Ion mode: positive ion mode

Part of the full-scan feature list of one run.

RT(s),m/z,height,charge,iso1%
224,100.511,1.5e1,-,-
225,130.970,7.5e1,-,-
225,113.963,3.3e1,-,-
226,111.519,8.1e0,-,-
227,154.992,1.6e1,-,-
230,113.969,2.1e1,-,-
231,114.973,8.6e0,-,-
233,141.963,4.4e1,-,-
233,185.000,1.5e1,-,-
234,141.958,4.4e1,-,-
234,158.006,3.4e1,-,-
234,112.025,1.7e1,-,-
234,155.008,8.7e0,-,-
234,102.010,7.5e0,-,-
235,649.122,1.4e1,-,-
235,1243.251,3.9e1,-,-
235,349.144,1.0e1,-,-
235,130.016,7.1e0,-,-
236,110.021,1.8e1,-,-
238,102.005,7.1e0,-,-
239,130.971,7.3e1,-,-
239,128.956,2.8e1,-,-
239,113.968,3.6e1,-,-
239,338.049,8.1e0,-,-
240,227.056,5.7e1,-,-
242,191.142,2.7e1,-,-
242,110.018,2.2e1,-,-
242,111.023,7.4e1,-,-
243,102.038,1.0e1,-,-
244,102.029,1.2e1,-,-
245,927.171,1.4e1,-,-
247,611.158,8.6e1,-,-
247,612.180,2.6e1,-,-
247,128.960,2.9e1,-,-
247,234.945,5.1e0,-,-
248,112.017,2.0e1,-,-
248,169.973,1.9e1,-,-
249,618.065,7.9e1,-,-
249,566.528,6.6e1,-,-
249,1131.290,3.6e1,-,-
250,667.074,2.1e1,-,-
250,100.505,8.0e0,-,-
250,330.561,8.2e1,-,-
250,593.106,6.2e1,-,-
251,665.093,5.3e1,-,-
251,184.999,1.4e1,-,-
252,186.961,6.4e1,-,-
252,110.018,2.5e1,-,-
252,139.028,1.6e1,-,-
253,130.967,6.0e1,-,-
253,143.961,1.5e1,-,-
253,139.974,6.1e0,-,-
254,112.013,2.6e1,-,-
255,128.954,3.1e1,-,-
255,110.021,2.8e1,-,-
257,533.153,1.8e1,-,-
258,651.092,5.7e1,-,-
258,159.969,1.3e1,-,-
258,111.522,1.0e1,-,-
259,185.020,8.4e0,-,-
259,171.993,1.8e1,-,-
260,141.966,4.6e1,-,-
260,611.146,3.0e1,-,-
262,130.972,8.0e1,-,-
263,202.097,8.5e1,-,-
263,147.042,1.2e1,-,-
263,179.068,3.5e1,-,-
265,154.961,6.1e0,-,-
265,685.133,1.0e1,-,-
267,579.178,4.4e1,-,-
267,102.013,7.9e0,-,-
267,110.018,3.2e1,-,-
267,171.990,1.4e1,-,-
268,758.149,1.2e1,-,-
269,201.002,1.2e1,-,-
270,186.961,7.6e1,-,-
270,536.241,4.7e1,-,-
271,111.974,7.1e0,-,-
271,182.992,2.2e1,-,-
272,186.958,5.9e1,-,-
272,128.955,3.4e1,-,-
273,172.004,1.8e1,-,-
273,100.516,1.4e1,-,-
273,184.988,1.9e1,-,-
274,423.136,5.8e1,-,-
274,110.019,2.7e1,-,-
274,113.965,2.8e1,-,-
275,159.962,1.6e1,-,-
275,111.523,1.1e1,-,-
275,154.961,7.1e0,-,-
277,139.027,1.6e1,-,-
278,200.001,9.2e0,-,-
279,202.945,8.1e0,-,-
280,130.007,1.2e1,-,-
280,236.965,7.0e0,-,-
280,113.970,3.6e1,-,-
280,201.007,1.2e1,-,-
282,100.510,1.5e1,-,-
283,143.957,8.1e0,-,-
284,130.972,8.1e1,-,-
284,141.966,5.6e1,-,-
284,450.095,3.3e1,-,-
284,156.961,1.3e1,-,-
285,139.026,1.3e1,-,-
286,159.996,7.9e0,-,-
286,479.127,6.6e1,-,-
287,787.269,1.2e1,-,-
288,145.956,7.1e0,-,-
289,130.968,7.9e1,-,-
289,113.966,4.1e1,-,-
289,128.959,3.6e1,-,-
289,112.018,3.4e1,-,-
290,100.506,1.1e1,-,-
290,111.518,6.1e0,-,-
292,779.179,2.1e1,-,-
295,110.020,2.8e1,-,-
295,113.967,3.3e1,-,-
295,102.011,1.2e1,-,-
296,175.150,1.6e1,-,-
297,717.208,2.2e1,-,-
297,100.507,1.1e1,-,-
299,113.019,8.6e0,-,-
302,182.976,3.5e1,-,-
302,142.972,8.9e0,-,-
302,141.962,5.9e1,-,-
303,110.018,4.2e1,-,-
303,157.021,7.1e0,-,-
303,102.030,1.1e1,-,-
304,130.970,8.6e1,-,-
304,159.972,1.8e1,-,-
304,100.506,1.2e1,-,-
305,493.145,1.1e1,-,-
305,155.016,9.1e0,-,-
306,599.142,1.4e1,-,-
308,145.931,8.1e0,-,-
308,154.990,1.6e1,-,-
309,317.028,2.9e1,-,-
309,469.149,1.2e1,-,-
309,774.158,8.1e0,-,-
309,596.121,6.1e0,-,-
309,186.962,8.2e1,-,-
312,112.019,3.6e1,-,-
312,100.514,2.2e1,-,-
314,113.969,3.8e1,-,-
314,149.953,1.5e1,-,-
314,100.013,4.1e0,-,-
315,130.009,1.4e1,-,-
315,143.960,1.6e1,-,-
317,224.010,1.2e1,-,-
318,515.113,3.7e1,-,-
318,113.972,2.4e1,-,-
318,111.523,1.5e1,-,-
318,757.180,3.7e1,-,-
319,128.959,3.0e1,-,-
320,508.110,2.1e1,-,-
320,101.041,1.2e1,-,-
322,158.006,3.3e1,-,-
322,113.966,3.2e1,-,-
322,128.978,1.3e1,-,-
322,521.211,1.2e1,-,-
322,102.012,1.3e1,-,-
323,172.002,2.6e1,-,-
323,139.024,1.1e1,-,-
323,223.986,8.1e0,-,-
324,110.018,3.6e1,-,-
324,156.959,1.5e1,-,-
325,113.962,3.2e1,-,-
325,143.951,1.2e1,-,-
326,521.248,1.1e1,-,-
326,158.000,2.7e1,-,-
326,111.512,9.4e0,-,-
327,159.965,1.8e1,-,-
328,176.972,8.1e0,-,-
329,111.977,1.5e1,-,-
330,158.008,3.0e1,-,-
330,236.935,1.7e1,-,-
330,745.189,3.2e1,-,-
330,139.023,1.1e1,-,-
332,830.270,5.1e0,-,-
334,613.294,3.8e1,-,-
334,112.957,4.1e0,-,-
336,128.959,3.4e1,-,-
336,155.011,1.3e1,-,-
336,110.513,5.1e0,-,-
337,139.019,1.1e1,-,-
337,143.953,9.4e0,-,-
338,720.204,2.4e1,-,-
338,145.950,1.1e1,-,-
339,110.020,3.9e1,-,-
339,112.020,4.6e1,-,-
340,169.988,1.3e1,-,-
341,130.006,1.4e1,-,-
342,128.957,4.4e1,-,-
344,141.965,5.8e1,-,-
344,182.989,2.8e1,-,-
344,149.950,2.1e1,-,-
344,111.981,1.4e1,-,-
345,110.022,3.0e1,-,-
345,258.885,1.2e1,-,-
346,156.958,1.3e1,-,-
